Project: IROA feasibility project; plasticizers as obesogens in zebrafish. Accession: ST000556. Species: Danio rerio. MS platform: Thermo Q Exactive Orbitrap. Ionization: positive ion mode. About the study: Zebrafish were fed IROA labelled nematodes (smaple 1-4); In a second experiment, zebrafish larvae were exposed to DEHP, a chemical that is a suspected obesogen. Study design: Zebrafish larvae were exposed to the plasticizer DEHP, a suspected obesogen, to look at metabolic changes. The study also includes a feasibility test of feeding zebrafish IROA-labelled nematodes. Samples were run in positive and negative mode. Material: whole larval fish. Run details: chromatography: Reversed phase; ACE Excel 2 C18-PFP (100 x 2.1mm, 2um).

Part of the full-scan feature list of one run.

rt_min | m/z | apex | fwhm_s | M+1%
0.59 | 131.481 | 1.3e5 | 2 | -
0.59 | 203.034 | 1.3e5 | 2 | -
0.59 | 70.980 | 1.3e5 | 2 | -
0.59 | 273.954 | 1.3e5 | 2 | -
0.59 | 86.026 | 1.3e5 | 2 | -
0.59 | 93.024 | 1.3e5 | 2 | -
0.59 | 182.902 | 1.1e5 | 2 | -
0.59 | 190.002 | 1.1e5 | 2 | -
0.59 | 147.973 | 1.1e5 | 2 | -
0.59 | 135.000 | 1.1e5 | 2 | -
0.59 | 242.879 | 1.0e5 | 1 | -
0.59 | 115.494 | 9.9e4 | 2 | -
0.59 | 261.005 | 9.7e4 | 1 | -
0.59 | 102.518 | 9.4e4 | 3 | -
0.59 | 141.921 | 9.1e4 | 3 | -
0.59 | 166.480 | 9.0e4 | 1 | -
0.59 | 156.979 | 8.8e4 | 1 | -
0.59 | 95.031 | 8.6e4 | 1 | -
0.59 | 164.040 | 8.6e4 | 2 | -
0.59 | 192.940 | 8.5e4 | 2 | -
0.59 | 80.988 | 7.5e4 | 2 | -
0.59 | 327.882 | 6.7e4 | 1 | -
0.59 | 108.961 | 6.6e4 | 2 | -
0.59 | 299.918 | 6.4e4 | 1 | -
0.59 | 182.962 | 6.1e4 | 1 | -
0.59 | 186.018 | 6.1e4 | 2 | -
0.59 | 163.968 | 3.9e4 | 2 | -
0.60 | 97.029 | 3.1e5 | 3 | -
0.60 | 97.991 | 2.6e5 | 3 | -
0.60 | 106.539 | 1.6e5 | 2 | -
0.60 | 101.025 | 1.6e5 | 2 | -
0.60 | 238.952 | 1.5e5 | 3 | -
0.60 | 93.015 | 1.4e5 | 2 | -
0.60 | 240.880 | 1.2e5 | 2 | -
0.60 | 139.924 | 1.1e5 | 3 | -
0.60 | 297.920 | 1.1e5 | 2 | -
0.60 | 259.974 | 9.9e4 | 2 | -
0.60 | 119.001 | 9.2e4 | 4 | -
0.60 | 114.497 | 9.1e4 | 2 | -
0.60 | 271.915 | 8.9e4 | 2 | -
0.60 | 93.513 | 8.9e4 | 1 | -
0.60 | 260.889 | 8.8e4 | 1 | -
0.60 | 84.535 | 8.7e4 | 2 | -
0.60 | 137.007 | 8.4e4 | 2 | -
0.60 | 96.526 | 7.9e4 | 3 | -
0.60 | 236.953 | 7.7e4 | 2 | -
0.60 | 116.002 | 7.7e4 | 2 | -
0.60 | 140.486 | 7.7e4 | 2 | -
0.60 | 220.981 | 7.5e4 | 2 | -
0.60 | 145.502 | 7.2e4 | 2 | -
0.60 | 98.471 | 6.6e4 | 3 | -
0.60 | 217.937 | 6.5e4 | 2 | -
0.60 | 204.027 | 6.0e4 | 4 | -
0.60 | 127.504 | 5.6e4 | 1 | -
0.60 | 344.874 | 5.5e4 | 2 | -
0.60 | 97.032 | 5.3e4 | 2 | -
0.60 | 88.525 | 3.1e5 | 3 | -
0.60 | 240.953 | 1.7e5 | 3 | -
0.60 | 79.516 | 1.4e5 | 2 | -
0.60 | 195.968 | 1.3e5 | 25 | -
0.60 | 140.961 | 1.3e5 | 3 | -
0.60 | 132.488 | 9.8e4 | 1 | -
0.60 | 180.950 | 9.4e4 | 3 | -
0.60 | 104.523 | 8.4e4 | 3 | -
0.60 | 237.954 | 8.4e4 | 2 | -
0.60 | 130.492 | 8.2e4 | 1 | -
0.60 | 114.478 | 7.4e4 | 2 | -
0.60 | 267.010 | 6.9e4 | 2 | -
0.60 | 126.496 | 6.3e4 | 1 | -
0.60 | 191.930 | 5.5e4 | 2 | -
0.60 | 118.484 | 5.4e4 | 2 | -
0.60 | 125.038 | 5.3e4 | 2 | -
0.60 | 112.922 | 5.2e4 | 2 | -
0.60 | 177.957 | 1.8e5 | 3 | -
0.60 | 265.014 | 1.3e5 | 2 | -
0.60 | 146.981 | 8.3e4 | 2 | -
0.60 | 182.947 | 8.1e4 | 3 | -
0.60 | 139.497 | 6.0e4 | 2 | -
0.61 | 256.981 | 1.1e5 | 1 | -
0.61 | 154.941 | 5.4e4 | 4 | -
0.61 | 215.936 | 4.3e4 | 3 | -
0.61 | 254.984 | 1.3e5 | 1 | -
0.61 | 120.077 | 4.5e4 | 2 | -
0.61 | 200.996 | 4.1e4 | 2 | -
0.61 | 187.897 | 4.6e4 | 1 | -
0.61 | 189.897 | 4.1e4 | 1 | -
0.62 | 172.977 | 4.2e4 | 3 | -
0.62 | 98.984 | 1.5e5 | 2 | -
0.62 | 170.505 | 4.4e4 | 1 | -
0.63 | 201.993 | 3.0e5 | 2 | 8
0.63 | 115.086 | 2.7e5 | 2 | -
0.63 | 173.997 | 1.1e5 | 2 | -
0.63 | 84.081 | 9.9e4 | 3 | -
0.63 | 129.102 | 8.0e4 | 2 | -
0.63 | 231.065 | 6.9e4 | 1 | -
0.63 | 148.110 | 6.3e4 | 2 | -
0.63 | 156.966 | 4.3e4 | 2 | -
0.63 | 282.905 | 4.2e4 | 1 | -
0.63 | 204.956 | 1.0e5 | 2 | -
0.63 | 124.037 | 6.9e4 | 4 | -
0.63 | 200.958 | 6.0e4 | 2 | -
0.63 | 253.047 | 4.9e4 | 1 | -
0.63 | 124.015 | 4.2e4 | 2 | -
0.64 | 155.079 | 2.4e5 | 2 | -
0.64 | 170.957 | 1.8e5 | 3 | -
0.64 | 177.061 | 1.8e5 | 2 | -
0.64 | 356.909 | 1.5e5 | 2 | -
0.64 | 80.948 | 9.4e4 | 3 | -
0.64 | 424.895 | 9.3e4 | 2 | -
0.64 | 272.944 | 6.4e4 | 2 | -
0.64 | 194.945 | 5.7e4 | 2 | -
0.64 | 193.974 | 4.3e4 | 2 | -
0.64 | 96.042 | 3.8e4 | 3 | -
0.64 | 259.064 | 1.7e5 | 2 | -
0.64 | 327.051 | 1.7e5 | 2 | -
0.64 | 216.922 | 1.2e5 | 2 | -
0.64 | 245.048 | 5.8e4 | 2 | -
0.64 | 395.037 | 4.6e4 | 2 | -
0.64 | 492.884 | 4.5e4 | 2 | -
0.64 | 313.036 | 4.2e4 | 2 | -
0.65 | 498.901 | 2.3e5 | 2 | 10
0.65 | 566.887 | 1.7e5 | 2 | 9
0.65 | 156.948 | 1.7e5 | 2 | -
0.65 | 134.966 | 1.6e5 | 2 | -
0.65 | 207.051 | 1.3e5 | 2 | -
0.65 | 702.861 | 1.1e5 | 2 | -
0.65 | 650.848 | 1.1e5 | 2 | -
0.65 | 634.872 | 9.5e4 | 2 | -
0.65 | 157.045 | 6.7e4 | 3 | -
0.65 | 786.829 | 6.4e4 | 1 | -
0.65 | 105.042 | 6.4e4 | 2 | -
0.65 | 770.851 | 6.2e4 | 2 | -
0.65 | 118.972 | 5.7e4 | 2 | -
0.65 | 838.834 | 5.2e4 | 1 | -
0.65 | 275.037 | 5.1e4 | 2 | -
0.65 | 160.968 | 4.6e4 | 2 | -
0.65 | 854.809 | 4.4e4 | 1 | -
0.65 | 224.936 | 4.1e4 | 2 | -
0.65 | 193.035 | 4.0e4 | 2 | -
0.65 | 394.873 | 2.6e5 | 2 | -
0.65 | 326.886 | 2.5e5 | 2 | -
0.65 | 462.860 | 2.3e5 | 2 | -
0.65 | 514.876 | 2.1e5 | 2 | 8
0.65 | 304.895 | 1.8e5 | 2 | -
0.65 | 582.861 | 1.4e5 | 2 | 14
0.65 | 530.846 | 9.4e4 | 2 | -
0.65 | 718.841 | 9.4e4 | 1 | -
0.65 | 598.838 | 8.5e4 | 2 | -
0.65 | 372.883 | 8.1e4 | 2 | -
0.65 | 192.910 | 7.7e4 | 1 | -
0.65 | 79.990 | 7.4e4 | 2 | -
0.65 | 232.896 | 7.3e4 | 2 | -
0.65 | 440.871 | 6.9e4 | 2 | -
0.65 | 185.068 | 6.8e4 | 2 | -
0.65 | 343.024 | 6.4e4 | 2 | -
0.65 | 478.833 | 5.6e4 | 1 | -
0.65 | 666.823 | 5.6e4 | 1 | -
0.65 | 734.813 | 5.5e4 | 1 | -
0.65 | 218.919 | 4.5e4 | 2 | -
0.65 | 508.858 | 4.0e4 | 2 | -
0.65 | 328.884 | 3.9e4 | 1 | -
0.65 | 274.873 | 2.2e5 | 1 | -
0.65 | 236.907 | 1.0e5 | 2 | -
0.65 | 172.922 | 8.1e4 | 2 | -
0.65 | 206.886 | 5.9e4 | 1 | -
0.65 | 193.131 | 5.6e4 | 3 | -
0.65 | 410.848 | 5.4e4 | 1 | -
0.65 | 96.922 | 5.4e4 | 2 | -
0.65 | 320.868 | 5.2e4 | 2 | -
0.65 | 150.940 | 5.1e4 | 2 | -
0.65 | 112.895 | 4.8e4 | 2 | -
0.65 | 98.996 | 4.4e4 | 2 | -
0.65 | 396.871 | 4.3e4 | 1 | -
0.65 | 276.872 | 4.1e4 | 1 | -
0.66 | 216.014 | 2.0e5 | 1 | -
0.66 | 158.040 | 1.0e5 | 3 | -
0.66 | 268.027 | 9.2e4 | 1 | -
0.66 | 336.013 | 7.6e4 | 1 | -
0.66 | 170.032 | 5.8e4 | 1 | -
0.66 | 351.988 | 5.4e4 | 1 | -
0.66 | 98.000 | 5.2e4 | 3 | -
0.66 | 232.908 | 4.4e4 | 1 | -
0.66 | 284.001 | 4.4e4 | 1 | -
0.66 | 164.920 | 2.3e5 | 1 | -
0.66 | 194.033 | 1.5e5 | 2 | -
0.66 | 180.894 | 1.3e5 | 1 | -
0.66 | 168.077 | 9.6e4 | 4 | -
0.66 | 255.978 | 4.4e4 | 1 | -
0.67 | 142.939 | 3.3e5 | 2 | -
0.67 | 150.014 | 2.3e5 | 2 | -
0.67 | 120.003 | 1.7e5 | 1 | -
0.67 | 277.078 | 1.3e5 | 2 | -
0.67 | 164.929 | 1.3e5 | 3 | -
0.67 | 239.069 | 1.3e5 | 3 | -
0.67 | 165.987 | 7.6e4 | 1 | -
0.67 | 180.903 | 7.5e4 | 2 | -
0.67 | 135.977 | 6.1e4 | 1 | -
0.67 | 231.072 | 4.9e4 | 1 | -
0.67 | 164.008 | 1.4e5 | 2 | -
0.67 | 235.057 | 1.1e5 | 1 | -
0.67 | 224.057 | 1.1e5 | 1 | -
0.67 | 158.922 | 1.1e5 | 2 | -
0.67 | 219.082 | 1.1e5 | 1 | -
0.67 | 352.908 | 4.6e4 | 2 | -
0.68 | 274.931 | 1.8e5 | 2 | -
0.68 | 196.954 | 1.0e5 | 2 | 13
0.68 | 129.576 | 7.9e4 | 2 | -
0.68 | 223.074 | 6.3e4 | 2 | -
0.68 | 143.051 | 6.2e4 | 2 | -
0.68 | 287.032 | 5.7e4 | 2 | -
0.68 | 323.074 | 4.3e4 | 2 | -
0.68 | 129.014 | 4.2e4 | 2 | -
0.68 | 134.561 | 4.0e4 | 1 | -
0.68 | 163.063 | 2.5e5 | 1 | -
0.68 | 171.025 | 2.1e5 | 1 | -
0.68 | 145.487 | 1.8e5 | 2 | -
0.68 | 206.081 | 1.5e5 | 1 | -
0.68 | 157.074 | 1.4e5 | 3 | -
0.68 | 136.482 | 1.4e5 | 1 | -
0.68 | 133.544 | 1.1e5 | 1 | -
0.68 | 283.018 | 9.2e4 | 2 | -
0.68 | 175.471 | 8.2e4 | 2 | -
0.68 | 172.952 | 7.5e4 | 1 | -
0.68 | 150.535 | 7.3e4 | 1 | -
0.68 | 151.052 | 7.2e4 | 1 | -
0.68 | 395.190 | 7.0e4 | 2 | -
0.68 | 147.989 | 6.8e4 | 2 | -
0.68 | 152.057 | 6.2e4 | 1 | -
0.68 | 171.017 | 5.9e4 | 1 | -
0.68 | 162.043 | 5.9e4 | 1 | -
0.68 | 262.139 | 5.8e4 | 1 | -
0.68 | 334.897 | 5.1e4 | 2 | -
0.68 | 145.098 | 4.8e4 | 2 | -
0.68 | 412.874 | 3.9e4 | 2 | -
0.68 | 156.995 | 3.9e4 | 1 | -
0.68 | 161.128 | 3.2e5 | 1 | 8
0.68 | 155.043 | 3.0e5 | 2 | -
0.68 | 169.097 | 2.8e5 | 2 | -
0.68 | 176.116 | 2.8e5 | 2 | -
0.68 | 154.941 | 2.4e5 | 2 | -
0.68 | 86.065 | 2.2e5 | 2 | -
0.68 | 271.059 | 1.8e5 | 2 | -
0.68 | 182.533 | 1.4e5 | 1 | -
0.68 | 203.129 | 1.3e5 | 2 | -
0.68 | 128.006 | 1.1e5 | 2 | -
0.68 | 269.976 | 1.1e5 | 2 | -
0.68 | 193.929 | 1.0e5 | 2 | -
0.68 | 70.065 | 1.0e5 | 2 | -
0.68 | 131.064 | 9.1e4 | 2 | -
0.68 | 323.032 | 8.2e4 | 2 | -
0.68 | 87.055 | 7.0e4 | 2 | -
0.68 | 218.984 | 6.7e4 | 3 | -
0.68 | 104.075 | 5.7e4 | 2 | -
0.68 | 107.493 | 5.7e4 | 1 | -
0.68 | 158.092 | 5.5e4 | 2 | -
0.68 | 211.940 | 5.5e4 | 2 | -
0.68 | 271.102 | 4.9e4 | 1 | -
0.68 | 112.006 | 4.9e4 | 2 | -
0.68 | 213.978 | 4.8e4 | 2 | -
0.68 | 234.957 | 4.8e4 | 1 | -
0.68 | 163.977 | 4.5e4 | 1 | -
0.68 | 176.980 | 4.3e4 | 2 | -
0.68 | 236.938 | 4.1e4 | 1 | -
0.68 | 180.029 | 4.0e4 | 1 | -
0.69 | 193.081 | 3.2e5 | 2 | 7
0.69 | 197.988 | 2.4e5 | 2 | -
0.69 | 294.905 | 2.1e5 | 2 | -
0.69 | 136.931 | 1.8e5 | 2 | -
0.69 | 151.087 | 1.2e5 | 2 | -
0.69 | 236.927 | 1.1e5 | 2 | -
0.69 | 113.053 | 1.1e5 | 2 | -
0.69 | 121.012 | 1.0e5 | 3 | -
0.69 | 223.963 | 9.4e4 | 2 | -
0.69 | 252.918 | 9.0e4 | 1 | -
0.69 | 109.029 | 8.6e4 | 4 | -
0.69 | 257.124 | 7.7e4 | 1 | -
0.69 | 186.101 | 7.5e4 | 2 | -
0.69 | 284.078 | 7.0e4 | 1 | -
0.69 | 275.934 | 6.6e4 | 2 | -
0.69 | 284.135 | 5.5e4 | 1 | -
0.69 | 175.971 | 5.0e4 | 2 | -
0.69 | 295.904 | 4.8e4 | 2 | -
0.69 | 217.959 | 4.6e4 | 2 | -
0.69 | 122.081 | 4.0e4 | 1 | -
0.69 | 314.904 | 3.9e4 | 1 | -
0.69 | 196.961 | 2.5e5 | 2 | -
0.69 | 116.011 | 1.8e5 | 2 | -
0.69 | 216.062 | 1.7e5 | 2 | -
0.69 | 113.107 | 1.3e5 | 3 | -
0.69 | 261.037 | 1.2e5 | 3 | -
0.69 | 170.011 | 1.1e5 | 2 | -
0.69 | 329.942 | 9.7e4 | 2 | 21
0.69 | 176.962 | 9.1e4 | 2 | -
0.69 | 243.026 | 8.1e4 | 2 | -
0.69 | 227.113 | 7.8e4 | 2 | -
0.69 | 140.011 | 7.5e4 | 2 | -
0.69 | 200.947 | 7.2e4 | 3 | -
0.69 | 229.906 | 7.2e4 | 2 | -
0.69 | 241.974 | 6.6e4 | 1 | -
0.69 | 169.986 | 4.0e4 | 2 | -
0.70 | 173.021 | 1.3e5 | 3 | -
0.70 | 100.988 | 9.1e4 | 2 | -
0.70 | 190.002 | 8.0e4 | 2 | -
0.70 | 145.061 | 4.7e4 | 3 | -
0.70 | 74.023 | 9.5e4 | 3 | -
0.71 | 163.071 | 3.0e5 | 3 | -
0.71 | 101.071 | 1.8e5 | 3 | -
0.71 | 170.092 | 9.5e4 | 2 | -
0.71 | 283.000 | 5.1e4 | 2 | -
0.71 | 131.081 | 4.9e4 | 12 | -
0.71 | 148.073 | 2.0e5 | 2 | -
0.71 | 206.124 | 1.8e5 | 1 | -
0.71 | 89.035 | 1.4e5 | 36 | -
0.71 | 231.028 | 1.4e5 | 2 | -
0.71 | 220.093 | 4.8e4 | 4 | -
0.71 | 151.047 | 4.7e4 | 2 | -
0.71 | 217.997 | 4.0e4 | 2 | -
0.72 | 172.956 | 3.1e5 | 3 | 5
0.72 | 142.047 | 1.5e5 | 2 | -
0.72 | 131.930 | 1.5e5 | 3 | -
0.72 | 149.940 | 9.0e4 | 3 | -
0.72 | 185.032 | 7.1e4 | 2 | -
0.72 | 115.957 | 5.0e4 | 2 | -
0.72 | 140.995 | 4.5e4 | 4 | -
0.72 | 74.060 | 2.5e5 | 4 | -
0.72 | 119.081 | 2.0e5 | 3 | -
0.72 | 187.000 | 1.7e5 | 2 | -
0.72 | 219.027 | 4.6e4 | 2 | -
0.72 | 152.031 | 4.5e4 | 4 | -
0.72 | 287.027 | 4.3e4 | 2 | -
0.72 | 93.065 | 4.2e4 | 2 | -
0.72 | 127.039 | 2.8e5 | 3 | 7
0.72 | 265.023 | 2.0e5 | 2 | 9
0.72 | 269.018 | 2.0e5 | 2 | -
0.72 | 168.006 | 4.9e4 | 2 | -
0.72 | 177.086 | 4.8e4 | 2 | -
0.72 | 190.082 | 4.7e4 | 4 | -
0.72 | 226.128 | 4.2e4 | 1 | -
0.73 | 180.087 | 3.3e5 | 2 | 8
0.73 | 132.066 | 3.1e5 | 2 | 5
0.73 | 145.049 | 2.8e5 | 3 | 9
0.73 | 85.028 | 2.5e5 | 2 | -
0.73 | 128.023 | 8.4e4 | 2 | -
0.73 | 130.526 | 2.4e5 | 2 | -
0.73 | 151.039 | 1.7e5 | 2 | -
0.73 | 89.035 | 1.7e5 | 7 | -
0.73 | 148.536 | 1.2e5 | 2 | -
0.73 | 163.060 | 9.6e4 | 2 | -
0.73 | 285.119 | 6.2e4 | 2 | -
0.73 | 183.086 | 4.2e4 | 2 | -
0.73 | 280.994 | 4.0e4 | 2 | -
0.74 | 84.044 | 3.1e5 | 4 | 5
0.74 | 140.033 | 8.7e4 | 2 | -
0.74 | 119.018 | 6.3e4 | 2 | -
0.74 | 99.513 | 5.1e4 | 2 | -
0.74 | 98.512 | 3.2e5 | 2 | -
0.74 | 82.537 | 1.9e5 | 22 | -
0.74 | 167.092 | 9.3e4 | 2 | -
0.74 | 119.045 | 8.0e4 | 2 | -
0.74 | 170.042 | 3.2e5 | 2 | 8
0.74 | 234.108 | 1.0e5 | 3 | -
0.74 | 149.057 | 8.8e4 | 2 | -
0.74 | 326.108 | 8.3e4 | 2 | -
0.74 | 284.105 | 6.2e4 | 2 | -
0.74 | 204.017 | 5.0e4 | 4 | -
0.74 | 189.039 | 3.9e4 | 2 | -
0.75 | 142.976 | 1.5e5 | 2 | -
0.75 | 160.987 | 1.5e5 | 2 | -
0.75 | 144.992 | 9.7e4 | 6 | -
0.75 | 184.003 | 8.8e4 | 2 | -
0.75 | 169.045 | 6.3e4 | 3 | -
0.75 | 157.537 | 5.3e4 | 3 | -
0.75 | 280.092 | 4.8e4 | 3 | -
0.75 | 221.076 | 4.4e4 | 3 | -
0.75 | 131.034 | 4.2e4 | 2 | -
0.75 | 199.975 | 5.4e4 | 2 | -
0.76 | 177.062 | 5.9e4 | 3 | -
0.76 | 166.542 | 5.0e4 | 3 | -
0.76 | 188.035 | 2.6e5 | 2 | -
0.76 | 198.084 | 1.5e5 | 1 | -
0.76 | 149.027 | 1.3e5 | 2 | -
0.76 | 191.065 | 5.8e4 | 3 | -
0.76 | 261.119 | 5.0e4 | 3 | -
0.76 | 107.967 | 4.9e4 | 2 | -
0.77 | 150.112 | 3.2e5 | 2 | 7
0.77 | 189.134 | 1.3e5 | 4 | -
0.77 | 248.087 | 8.3e4 | 3 | -
0.77 | 173.042 | 4.6e4 | 3 | -
0.77 | 193.997 | 4.1e4 | 2 | -
0.77 | 365.105 | 2.4e5 | 3 | 14
0.77 | 207.098 | 1.3e5 | 4 | 7
0.77 | 76.076 | 9.0e4 | 2 | -
0.77 | 191.039 | 4.4e4 | 6 | -
0.77 | 191.971 | 4.4e4 | 2 | -
0.78 | 177.007 | 3.1e5 | 2 | 6
0.78 | 93.055 | 1.9e5 | 2 | -
0.78 | 112.028 | 1.6e5 | 2 | -
0.78 | 192.979 | 1.3e5 | 2 | -
0.78 | 237.062 | 8.1e4 | 2 | -
0.78 | 75.044 | 6.5e4 | 2 | -
